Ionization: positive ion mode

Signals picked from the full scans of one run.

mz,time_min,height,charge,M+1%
110.018,13.32,3.3e1,-,-
312.261,13.32,2.3e1,-,-
509.284,13.32,1.0e1,-,-
158.964,13.34,2.6e1,-,-
517.445,13.34,2.0e0,-,-
145.957,13.34,1.9e1,-,-
159.978,13.34,5.1e0,-,-
458.761,13.34,2.0e0,-,-
128.950,13.35,1.2e1,-,-
270.101,13.35,9.1e0,-,-
156.997,13.35,8.9e0,-,-
419.286,13.35,2.0e0,-,-
127.980,13.36,3.0e0,-,-
539.187,13.37,2.0e1,-,-
483.275,13.37,1.4e1,-,-
313.911,13.37,1.0e1,-,-
110.523,13.37,8.1e0,-,-
167.996,13.37,6.1e0,-,-
182.206,13.37,4.1e0,-,-
101.013,13.38,7.2e0,-,-
242.881,13.38,6.1e0,-,-
114.449,13.38,2.0e0,-,-
108.024,13.39,4.1e0,-,-
101.508,13.40,1.0e1,-,-
102.038,13.40,8.1e0,-,-
130.968,13.41,1.2e1,-,-
186.979,13.42,3.5e1,-,-
137.966,13.42,1.1e1,-,-
112.519,13.43,3.2e1,-,-
140.959,13.43,1.3e1,-,-
443.332,13.43,1.0e1,-,-
290.626,13.43,5.1e0,-,-
746.552,13.44,5.1e0,-,-
109.973,13.44,4.1e0,-,-
112.133,13.44,4.1e0,-,-
522.511,13.45,2.0e0,-,-
466.267,13.45,1.1e1,-,-
144.990,13.46,9.6e0,-,-
795.540,13.46,4.1e0,-,-
100.958,13.47,8.1e0,-,-
